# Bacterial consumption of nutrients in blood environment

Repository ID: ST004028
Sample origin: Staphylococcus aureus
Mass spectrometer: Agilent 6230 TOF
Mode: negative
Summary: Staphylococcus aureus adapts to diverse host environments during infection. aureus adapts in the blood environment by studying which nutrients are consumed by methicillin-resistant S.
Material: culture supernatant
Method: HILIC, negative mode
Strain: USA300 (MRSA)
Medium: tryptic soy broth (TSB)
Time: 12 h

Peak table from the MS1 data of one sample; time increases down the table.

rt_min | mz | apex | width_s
8.15 | 702.714 | 5.8e3 | 66
8.15 | 716.689 | 5.8e3 | 47
8.15 | 868.637 | 5.8e3 | 64
8.17 | 313.097 | 7.5e3 | 15
8.20 | 704.304 | 2.0e4 | 48
8.20 | 550.765 | 5.5e3 | 62
8.22 | 1022.572 | 6.3e3 | 12
8.22 | 246.108 | 5.9e3 | 28
8.22 | 606.725 | 5.5e3 | 68
8.23 | 1098.561 | 7.1e3 | 48
8.23 | 90.136 | 5.9e3 | 18
8.25 | 198.945 | 9.4e3 | 120
8.25 | 690.687 | 5.2e3 | 69
8.27 | 301.001 | 7.6e3 | 61
8.28 | 968.005 | 1.9e4 | 175
8.28 | 299.087 | 9.7e3 | 51
8.30 | 216.097 | 9.4e3 | 37
8.30 | 382.842 | 8.0e3 | 65
8.33 | 218.932 | 3.8e4 | 68
8.33 | 187.108 | 1.0e4 | 18
8.33 | 202.891 | 7.9e3 | 84
8.33 | 705.308 | 7.3e3 | 47
8.35 | 370.814 | 6.9e3 | 59
8.38 | 454.777 | 5.1e3 | 64
8.40 | 120.927 | 9.8e3 | 93
8.40 | 696.393 | 5.7e3 | 43
8.43 | 118.930 | 2.2e4 | 99
8.45 | 220.932 | 9.6e3 | 47
8.45 | 438.802 | 5.8e3 | 89
8.48 | 270.879 | 6.2e3 | 100
8.48 | 522.763 | 6.1e3 | 80
8.50 | 413.220 | 5.4e3 | 36
8.52 | 182.987 | 7.0e3 | 109
8.53 | 354.840 | 6.1e3 | 88
8.55 | 412.219 | 2.1e4 | 32
8.57 | 621.200 | 6.7e3 | 23
8.58 | 173.092 | 1.5e4 | 13
8.58 | 677.544 | 8.0e3 | 108
8.62 | 266.933 | 7.2e3 | 97
8.68 | 650.515 | 1.3e4 | 99
